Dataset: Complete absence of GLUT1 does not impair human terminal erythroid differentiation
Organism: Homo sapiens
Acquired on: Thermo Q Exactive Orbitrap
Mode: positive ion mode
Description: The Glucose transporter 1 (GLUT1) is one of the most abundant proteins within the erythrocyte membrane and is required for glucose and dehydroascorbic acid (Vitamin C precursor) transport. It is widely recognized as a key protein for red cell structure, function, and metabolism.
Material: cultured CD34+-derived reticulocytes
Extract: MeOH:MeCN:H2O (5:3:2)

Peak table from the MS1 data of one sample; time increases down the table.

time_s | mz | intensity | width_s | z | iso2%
135 | 181.1585 | 1.3e4 | 7 | - | -
135 | 608.3843 | 9.7e3 | 11 | - | -
135 | 651.4420 | 7.0e3 | 6 | - | -
135 | 216.1956 | 5.3e4 | 2 | - | -
135 | 605.3860 | 2.6e4 | 2 | - | -
135 | 561.3600 | 2.4e4 | 2 | - | -
135 | 649.4121 | 1.6e4 | 2 | - | -
135 | 263.1978 | 1.6e4 | 3 | - | -
135 | 367.3352 | 1.5e4 | 5 | - | -
136 | 421.2317 | 2.2e5 | 2 | - | -
136 | 429.3722 | 5.5e4 | 4 | 1 | -
136 | 226.9512 | 5.4e4 | 15 | - | -
136 | 221.1534 | 4.6e4 | 3 | - | -
136 | 517.3339 | 2.2e4 | 3 | - | -
136 | 274.2736 | 9.8e3 | 43 | - | -
136 | 200.2006 | 9.3e4 | 2 | - | -
136 | 539.1279 | 2.9e4 | 2 | - | -
136 | 650.4380 | 2.1e4 | 8 | - | -
136 | 372.3467 | 1.5e4 | 4 | - | -
136 | 469.3647 | 1.3e4 | 5 | - | -
136 | 388.3931 | 1.3e4 | 4 | - | -
136 | 672.4202 | 1.1e4 | 7 | - | -
136 | 767.5753 | 9.0e3 | 3 | - | -
136 | 792.5875 | 8.5e3 | 9 | - | -
136 | 342.2998 | 8.5e3 | 5 | - | -
136 | 798.5316 | 8.3e3 | 16 | - | -
136 | 738.5411 | 8.3e3 | 19 | - | -
136 | 849.5402 | 8.1e3 | 9 | - | -
136 | 132.0767 | 7.8e3 | 14 | - | -
137 | 281.1719 | 1.9e5 | 2 | - | -
137 | 443.2093 | 1.4e5 | 2 | 1 | -
137 | 232.1905 | 1.2e5 | 2 | - | -
137 | 184.1694 | 5.3e4 | 2 | - | -
137 | 711.4074 | 3.3e4 | 2 | 1 | -
137 | 572.4361 | 2.3e4 | 2 | - | -
137 | 185.1149 | 1.7e4 | 16 | - | -
137 | 282.2787 | 1.4e4 | 4 | - | -
137 | 556.3026 | 1.3e4 | 2 | - | -
137 | 436.3415 | 1.3e4 | 8 | - | -
137 | 227.2002 | 9.8e3 | 7 | - | -
137 | 773.5259 | 9.6e3 | 9 | - | -
137 | 468.3890 | 8.4e3 | 9 | - | -
137 | 279.1587 | 2.6e5 | 2 | 1 | -
137 | 324.2165 | 7.7e4 | 2 | - | -
137 | 317.1145 | 7.6e4 | 2 | - | -
137 | 205.0858 | 7.1e4 | 2 | - | -
137 | 561.1099 | 5.5e4 | 4 | 1 | 34
137 | 556.1544 | 3.7e4 | 3 | - | -
137 | 584.1855 | 3.6e4 | 3 | 1 | 31
137 | 528.4100 | 3.1e4 | 2 | - | -
138 | 521.1174 | 4.7e4 | 3 | 1 | -
138 | 484.3838 | 4.4e4 | 2 | - | -
138 | 440.3577 | 3.8e4 | 3 | - | -
138 | 546.3735 | 2.7e4 | 2 | - | -
138 | 548.8511 | 1.6e4 | 2 | - | -
138 | 399.3577 | 9.2e4 | 3 | 1 | -
138 | 401.2867 | 3.6e4 | 3 | - | -
138 | 421.3395 | 3.5e4 | 3 | 1 | -
138 | 526.8383 | 2.8e4 | 2 | - | -
138 | 396.3315 | 2.6e4 | 2 | - | -
138 | 445.3125 | 2.4e4 | 4 | - | -
138 | 135.0028 | 1.5e4 | 18 | - | -
138 | 304.1904 | 7.6e3 | 2 | - | -
139 | 80.9486 | 1.2e5 | 53 | - | -
139 | 313.2345 | 6.1e4 | 3 | - | -
139 | 357.2607 | 3.5e4 | 2 | - | -
139 | 291.2524 | 3.1e4 | 3 | - | -
139 | 480.3333 | 2.7e4 | 2 | - | -
139 | 502.3473 | 2.5e4 | 2 | - | -
139 | 504.8250 | 2.5e4 | 2 | - | -
139 | 352.3052 | 1.8e4 | 3 | - | -
139 | 296.2941 | 7.3e3 | 2 | - | -
139 | 269.2083 | 9.0e4 | 2 | 1 | -
139 | 158.9640 | 3.8e4 | 17 | - | -
139 | 460.7988 | 3.4e4 | 2 | - | -
139 | 216.9225 | 3.3e4 | 10 | - | -
139 | 482.8120 | 3.0e4 | 3 | - | -
139 | 247.2265 | 2.4e4 | 2 | - | -
139 | 401.2292 | 9.8e3 | 3 | - | -
139 | 342.7793 | 9.5e3 | 11 | - | -
139 | 367.2633 | 8.3e3 | 8 | - | -
140 | 328.3205 | 1.4e5 | 4 | 1 | -
140 | 90.9772 | 1.3e5 | 53 | - | -
140 | 425.3383 | 2.9e4 | 3 | - | -
140 | 283.2627 | 2.6e4 | 4 | - | -
140 | 403.3564 | 2.2e4 | 3 | - | -
140 | 350.3026 | 1.7e4 | 4 | - | -
140 | 96.9223 | 1.4e4 | 52 | - | -
140 | 825.5821 | 6.3e3 | 3 | - | -
140 | 250.1774 | 7.0e3 | 8 | - | -
141 | 425.2135 | 7.2e4 | 2 | - | -
141 | 82.9456 | 4.6e4 | 54 | - | -
141 | 722.5048 | 3.9e4 | 3 | - | -
141 | 284.2943 | 3.0e4 | 4 | - | -
141 | 321.2396 | 2.9e4 | 5 | - | -
141 | 299.2576 | 1.8e4 | 4 | - | -
141 | 393.2971 | 1.1e4 | 37 | - | -
141 | 760.4883 | 9.0e3 | 11 | - | -
141 | 625.1776 | 8.1e3 | 6 | - | -
141 | 818.5605 | 7.7e3 | 5 | - | -
141 | 206.0666 | 6.9e3 | 4 | - | -
142 | 678.4779 | 4.5e4 | 2 | - | -
142 | 711.4070 | 3.3e4 | 2 | - | -
142 | 955.7554 | 2.0e4 | 9 | 1 | -
142 | 399.2711 | 1.5e4 | 3 | - | -
142 | 848.5369 | 1.4e4 | 16 | - | -
142 | 736.4894 | 1.0e4 | 10 | - | -
142 | 816.6435 | 9.8e3 | 3 | - | -
142 | 814.5277 | 9.2e3 | 36 | - | -
142 | 751.5741 | 8.0e3 | 6 | - | -
142 | 773.6221 | 7.4e3 | 8 | - | -
142 | 734.5643 | 7.2e3 | 4 | - | -
142 | 403.7394 | 6.9e3 | 3 | - | -
142 | 637.4928 | 2.5e5 | 3 | 1 | -
142 | 659.4747 | 1.1e5 | 2 | 1 | -
142 | 682.5505 | 6.8e4 | 2 | - | -
142 | 634.4515 | 4.2e4 | 2 | - | -
142 | 520.4354 | 3.6e4 | 4 | 1 | -
142 | 738.5048 | 3.0e4 | 13 | 1 | -
142 | 401.3408 | 2.1e4 | 4 | - | -
142 | 190.9016 | 7.3e3 | 3 | - | -
143 | 590.4253 | 3.7e4 | 3 | - | -
143 | 695.4115 | 3.5e4 | 3 | - | -
143 | 546.3985 | 3.5e4 | 2 | - | -
143 | 502.3730 | 2.7e4 | 2 | - | -
143 | 507.3286 | 2.4e4 | 2 | - | -
143 | 363.2499 | 1.8e4 | 2 | - | -
143 | 551.3548 | 1.6e4 | 3 | - | -
143 | 575.5138 | 1.4e4 | 3 | - | -
143 | 399.2137 | 9.2e3 | 3 | - | -
143 | 833.6486 | 8.5e3 | 12 | - | -
143 | 215.0888 | 6.3e3 | 8 | - | -
143 | 170.1537 | 6.2e3 | 5 | - | -
144 | 419.2759 | 2.5e4 | 2 | - | -
144 | 542.4253 | 2.1e4 | 2 | - | -
144 | 458.3468 | 1.9e4 | 2 | - | -
144 | 767.5749 | 6.3e3 | 6 | - | -
144 | 751.4382 | 2.7e4 | 2 | - | -
144 | 676.5455 | 8.2e3 | 16 | - | -
144 | 298.0809 | 3.3e5 | 2 | - | -
144 | 224.0630 | 2.5e5 | 2 | - | -
144 | 299.0786 | 2.4e5 | 2 | 1 | -
144 | 322.0771 | 1.3e5 | 2 | 1 | -
144 | 355.0692 | 1.3e5 | 2 | 1 | -
144 | 248.0585 | 1.3e5 | 2 | - | -
144 | 207.0330 | 8.5e4 | 2 | - | -
144 | 150.0444 | 8.3e4 | 2 | - | -
144 | 241.0738 | 7.5e4 | 2 | - | -
144 | 299.0613 | 7.0e4 | 2 | - | -
144 | 429.0880 | 6.2e4 | 2 | - | -
144 | 282.0499 | 6.0e4 | 2 | - | -
144 | 467.1231 | 5.4e4 | 2 | - | -
144 | 191.0707 | 5.1e4 | 2 | - | -
144 | 151.0416 | 4.9e4 | 2 | - | -
144 | 283.0475 | 4.8e4 | 2 | - | -
144 | 174.0399 | 4.6e4 | 2 | - | -
144 | 489.1054 | 3.3e4 | 2 | - | -
144 | 264.0897 | 3.3e4 | 2 | - | -
144 | 498.3990 | 2.6e4 | 2 | - | -
144 | 169.0520 | 2.5e4 | 1 | - | -
144 | 449.1135 | 2.2e4 | 2 | - | -
144 | 225.0426 | 2.2e4 | 2 | - | -
144 | 459.3284 | 2.0e4 | 2 | - | -
144 | 512.1821 | 2.0e4 | 2 | - | -
144 | 484.1511 | 1.7e4 | 2 | - | -
144 | 147.0664 | 1.4e4 | 4 | - | -
144 | 505.0805 | 1.4e4 | 2 | - | -
144 | 289.2008 | 9.0e3 | 11 | - | -
144 | 128.1070 | 6.4e3 | 5 | - | -
145 | 454.3731 | 3.4e4 | 2 | - | -
145 | 168.0549 | 3.0e4 | 2 | - | -
145 | 410.3470 | 2.5e4 | 2 | - | -
145 | 557.5033 | 1.6e4 | 5 | 1 | -
145 | 147.0803 | 1.6e4 | 2 | - | -
145 | 838.6307 | 7.9e3 | 13 | - | -
145 | 282.2787 | 7.1e3 | 3 | - | -
145 | 530.3234 | 1.0e5 | 2 | 1 | -
145 | 495.3461 | 4.1e4 | 2 | - | -
145 | 415.3022 | 3.2e4 | 2 | - | -
145 | 72.0452 | 2.6e4 | 8 | - | -
145 | 552.3054 | 2.5e4 | 2 | - | -
145 | 366.3210 | 2.3e4 | 2 | - | -
145 | 614.3395 | 2.0e4 | 11 | - | -
145 | 349.2944 | 1.3e4 | 3 | - | -
145 | 115.0868 | 8.0e3 | 7 | - | -
145 | 137.9641 | 6.6e3 | 4 | - | -
145 | 108.0811 | 6.6e3 | 13 | - | -
145 | 278.2475 | 6.3e3 | 4 | - | -
145 | 759.6345 | 6.1e3 | 7 | - | -
146 | 327.2501 | 8.0e4 | 2 | - | -
146 | 305.2681 | 3.8e4 | 2 | - | -
146 | 322.2947 | 2.2e4 | 2 | - | -
146 | 350.3259 | 1.9e4 | 3 | - | -
146 | 604.3106 | 1.3e4 | 11 | - | -
146 | 646.2771 | 1.1e4 | 11 | - | -
146 | 563.3296 | 9.2e3 | 6 | - | -
146 | 70.0489 | 6.5e3 | 4 | - | -
146 | 283.2239 | 1.2e5 | 2 | - | -
146 | 261.2421 | 3.7e4 | 2 | - | -
146 | 228.2320 | 2.3e4 | 3 | - | -
146 | 259.2052 | 1.6e4 | 2 | - | -
146 | 454.2919 | 9.5e3 | 2 | - | -
147 | 177.1132 | 1.1e4 | 14 | - | -
147 | 177.0769 | 6.5e3 | 4 | - | -
147 | 546.3521 | 3.3e5 | 13 | 1 | -
147 | 695.3905 | 2.3e5 | 2 | 1 | 12
147 | 545.3099 | 1.9e5 | 2 | 1 | -
147 | 657.4348 | 1.5e5 | 2 | 1 | -
147 | 702.4926 | 1.3e5 | 2 | - | -
147 | 601.3724 | 1.3e5 | 2 | 1 | -
147 | 267.1222 | 8.9e4 | 2 | - | -
147 | 323.1847 | 6.9e4 | 2 | - | -
147 | 489.2475 | 5.4e4 | 2 | - | -
147 | 558.3180 | 4.7e4 | 2 | 1 | -
147 | 466.2922 | 4.2e4 | 4 | 1 | -
147 | 309.2029 | 2.9e4 | 2 | - | -
147 | 107.0495 | 2.5e4 | 2 | - | -
147 | 488.2735 | 1.3e4 | 3 | - | -
147 | 527.3791 | 9.9e3 | 10 | - | -
148 | 251.0463 | 3.7e4 | 2 | - | -
148 | 185.0765 | 8.9e3 | 34 | - | -
148 | 649.4481 | 8.6e3 | 3 | - | -
148 | 644.4930 | 2.5e4 | 4 | - | -
149 | 85.0767 | 2.3e5 | 8 | 1 | -
149 | 98.0717 | 7.8e4 | 8 | - | -
149 | 87.0923 | 7.1e4 | 8 | - | -
149 | 526.3765 | 5.9e4 | 12 | - | -
149 | 97.0765 | 5.7e4 | 5 | - | -
149 | 95.0609 | 5.7e4 | 8 | - | -
149 | 600.4670 | 4.8e4 | 5 | 1 | -
149 | 96.0561 | 3.8e4 | 7 | - | -
149 | 71.0612 | 3.8e4 | 5 | - | -
149 | 68.0503 | 3.4e4 | 5 | - | -
149 | 561.3956 | 3.3e4 | 3 | 1 | -
149 | 562.3262 | 2.5e4 | 11 | - | -
149 | 99.0921 | 2.3e4 | 6 | - | -
149 | 86.0436 | 1.9e4 | 8 | - | -
149 | 548.3583 | 1.8e4 | 12 | - | -
149 | 605.4223 | 1.8e4 | 5 | - | -
149 | 100.0398 | 1.6e4 | 7 | - | -
149 | 259.1689 | 1.6e4 | 3 | - | -
149 | 154.0973 | 1.5e4 | 10 | - | -
149 | 635.1280 | 1.3e4 | 3 | - | -
149 | 100.0592 | 1.3e4 | 6 | - | -
149 | 87.0559 | 1.3e4 | 17 | - | -
149 | 84.0451 | 1.2e4 | 15 | - | -
149 | 84.0563 | 1.1e4 | 10 | - | -
149 | 126.0663 | 1.1e4 | 12 | - | -
149 | 97.0640 | 9.3e3 | 6 | - | -
149 | 130.0499 | 7.2e3 | 11 | - | -
149 | 137.0248 | 6.2e3 | 8 | - | -
149 | 556.4409 | 9.1e4 | 3 | 1 | -
149 | 114.0747 | 1.1e4 | 41 | - | -
149 | 98.9846 | 8.2e3 | 30 | - | -
149 | 144.1018 | 7.0e3 | 4 | - | -
150 | 512.4149 | 1.5e5 | 3 | 1 | -
150 | 398.2319 | 8.2e4 | 2 | - | -
150 | 517.3703 | 4.8e4 | 3 | 1 | -
150 | 480.3077 | 2.5e4 | 4 | - | -
150 | 688.5187 | 1.7e4 | 4 | 1 | -
150 | 540.4464 | 1.0e4 | 4 | - | -
150 | 132.0767 | 7.0e3 | 13 | - | -
150 | 468.3888 | 2.2e5 | 3 | 1 | -
150 | 473.3441 | 1.2e5 | 3 | 1 | -
150 | 601.3519 | 1.0e5 | 2 | 1 | -
150 | 561.3598 | 8.6e4 | 2 | - | -
150 | 505.2969 | 3.4e4 | 2 | - | -
150 | 544.3389 | 3.0e4 | 5 | 1 | -
150 | 496.4199 | 2.7e4 | 3 | - | -
150 | 239.1486 | 1.8e4 | 3 | - | -
150 | 451.3619 | 1.2e4 | 3 | - | -
150 | 401.3407 | 1.0e4 | 3 | - | -
150 | 824.6489 | 7.4e3 | 13 | - | -
151 | 429.3180 | 3.0e5 | 3 | 1 | 3
151 | 99.0557 | 3.0e5 | 5 | - | -
151 | 100.0635 | 2.5e5 | 4 | - | -
151 | 424.3624 | 2.3e5 | 3 | 1 | -
151 | 385.2917 | 2.1e5 | 3 | 1 | -
151 | 179.0925 | 2.0e5 | 2 | - | -
151 | 380.3364 | 1.8e5 | 3 | 1 | -
151 | 72.0690 | 1.5e5 | 5 | - | -
151 | 163.0976 | 1.4e5 | 2 | - | -
151 | 122.0714 | 1.3e5 | 2 | 1 | -
151 | 363.3098 | 8.1e4 | 3 | 1 | -
151 | 126.1026 | 7.9e4 | 8 | - | -
151 | 408.3677 | 6.7e4 | 4 | 1 | -
151 | 124.0506 | 5.1e4 | 3 | - | -
151 | 195.1225 | 5.0e4 | 3 | - | -
151 | 123.0792 | 4.9e4 | 5 | - | -
151 | 82.0532 | 4.3e4 | 4 | - | -
151 | 452.3938 | 4.1e4 | 3 | 1 | -
151 | 137.0820 | 4.1e4 | 9 | - | -
151 | 138.0661 | 4.1e4 | 9 | - | -
151 | 120.0558 | 3.5e4 | 3 | - | -
151 | 96.0687 | 2.6e4 | 9 | - | -
151 | 121.0636 | 2.5e4 | 3 | - | -
151 | 407.3359 | 2.3e4 | 3 | - | -
151 | 415.3198 | 1.9e4 | 3 | - | -
151 | 165.0770 | 1.3e4 | 6 | - | -
151 | 115.0504 | 1.3e4 | 9 | - | -
151 | 75.0560 | 1.2e4 | 5 | - | -
151 | 112.0635 | 1.2e4 | 6 | - | -
151 | 202.1085 | 1.0e4 | 6 | - | -
151 | 114.1028 | 1.0e4 | 7 | - | -
151 | 356.2934 | 9.0e3 | 21 | - | -
151 | 445.2919 | 7.8e3 | 2 | - | -
151 | 111.5220 | 7.7e3 | 9 | - | -
151 | 722.5106 | 7.1e3 | 3 | - | -
151 | 139.1228 | 6.7e3 | 7 | - | -
152 | 151.0963 | 5.8e4 | 3 | - | -
152 | 538.3133 | 8.5e3 | 2 | - | -
152 | 327.3001 | 2.3e5 | 3 | 1 | -
152 | 341.2657 | 1.8e5 | 4 | 1 | -
152 | 343.2852 | 9.3e4 | 43 | - | -
152 | 336.3103 | 6.7e4 | 3 | 1 | -
152 | 364.3414 | 5.0e4 | 4 | 1 | -
152 | 372.3579 | 4.5e4 | 3 | - | -
152 | 508.3028 | 2.2e4 | 3 | - | -
152 | 691.5090 | 9.4e3 | 14 | - | -
153 | 349.2820 | 2.7e5 | 3 | 1 | -
153 | 790.5336 | 1.5e5 | 25 | 1 | -
153 | 382.2710 | 9.2e4 | 20 | 1 | -
153 | 336.3256 | 9.1e4 | 2 | 1 | -
153 | 376.3180 | 5.2e4 | 2 | - | -
153 | 774.5383 | 4.8e4 | 44 | - | -
153 | 107.0707 | 1.4e4 | 4 | - | -
153 | 320.3154 | 1.3e4 | 5 | - | -
153 | 130.0862 | 7.3e3 | 9 | - | -
153 | 218.9195 | 7.3e3 | 17 | - | -
153 | 312.3257 | 7.1e3 | 3 | - | -
153 | 818.5610 | 6.7e3 | 6 | - | -
153 | 752.5570 | 1.6e5 | 44 | 1 | -
153 | 552.3285 | 3.7e4 | 3 | 1 | -
153 | 476.2741 | 2.1e4 | 4 | - | -
153 | 706.5370 | 1.3e4 | 34 | - | -
153 | 574.3106 | 1.2e4 | 3 | - | -
153 | 352.2907 | 8.1e3 | 4 | - | -
154 | 454.2920 | 8.1e4 | 4 | 1 | -
154 | 690.5057 | 1.7e4 | 24 | - | -
154 | 773.6232 | 7.3e3 | 12 | - | -
154 | 689.5579 | 5.7e4 | 30 | - | -
154 | 319.2837 | 3.9e4 | 5 | 1 | -
154 | 289.1766 | 7.9e3 | 54 | - | -
154 | 833.6491 | 7.5e3 | 3 | - | -
154 | 99.0142 | 6.3e3 | 5 | - | -
155 | 775.5419 | 2.4e4 | 43 | - | -
155 | 711.5402 | 1.3e4 | 27 | - | -
155 | 412.2410 | 9.1e3 | 8 | - | -
155 | 228.1956 | 8.5e3 | 5 | - | -
155 | 315.1671 | 8.3e3 | 47 | - | -
155 | 759.6346 | 6.8e3 | 5 | - | -
155 | 341.3156 | 1.1e5 | 2 | 1 | -
155 | 297.2395 | 1.0e5 | 3 | 1 | -
155 | 363.2976 | 8.3e4 | 2 | - | -
155 | 352.3203 | 4.9e4 | 3 | 1 | -
155 | 275.2576 | 4.3e4 | 2 | - | -
155 | 374.3023 | 3.4e4 | 3 | - | -
155 | 578.3442 | 1.5e4 | 3 | - | -
155 | 751.5747 | 6.4e3 | 6 | - | -
155 | 148.0966 | 6.1e3 | 10 | - | -
156 | 343.7869 | 4.5e4 | 38 | - | -
156 | 702.5355 | 2.0e4 | 6 | - | -
156 | 404.2533 | 1.7e4 | 16 | - | -
156 | 439.2299 | 1.5e4 | 3 | - | -
156 | 552.4823 | 8.0e3 | 2 | - | -
156 | 241.2032 | 7.0e3 | 8 | - | -
156 | 85.0767 | 2.1e5 | 4 | - | -
156 | 99.0557 | 2.0e5 | 2 | - | -
156 | 73.0656 | 1.0e5 | 2 | - | -
156 | 282.1358 | 5.1e4 | 4 | 2 | -
156 | 563.2645 | 3.9e4 | 4 | 1 | -
156 | 812.5127 | 3.8e4 | 18 | 1 | -
156 | 480.3077 | 3.7e4 | 5 | 1 | -
156 | 441.2968 | 3.2e4 | 9 | 1 | -
156 | 70.0660 | 2.9e4 | 16 | - | -
156 | 85.0654 | 2.7e4 | 2 | - | -
156 | 464.3727 | 1.1e4 | 9 | - | -
156 | 802.5320 | 1.1e4 | 32 | 1 | -
156 | 427.2450 | 9.8e3 | 4 | - | -
156 | 135.1168 | 7.9e3 | 5 | - | -
156 | 766.4649 | 7.8e3 | 2 | - | -
156 | 792.5873 | 6.9e3 | 12 | - | -
157 | 300.2892 | 3.7e4 | 2 | - | -
157 | 658.5087 | 2.7e4 | 4 | 1 | -
157 | 663.4651 | 8.4e3 | 2 | - | -
157 | 383.3663 | 8.1e3 | 8 | - | -
157 | 383.3301 | 6.8e3 | 4 | - | -
157 | 411.0929 | 6.3e3 | 11 | - | -
157 | 311.1258 | 4.2e4 | 7 | - | -
158 | 614.4828 | 4.8e4 | 4 | 1 | -
158 | 110.5221 | 2.6e4 | 14 | - | -
158 | 619.4380 | 1.7e4 | 3 | - | -
158 | 613.1815 | 7.8e3 | 8 | - | -
158 | 100.5104 | 7.0e3 | 10 | - | -
158 | 782.6041 | 6.8e3 | 9 | - | -
158 | 508.4566 | 6.2e3 | 2 | - | -
158 | 570.4566 | 8.0e4 | 3 | 1 | -
158 | 390.3125 | 2.1e4 | 2 | - | -
158 | 107.0607 | 1.9e4 | 2 | - | -
158 | 412.2944 | 1.4e4 | 2 | - | -
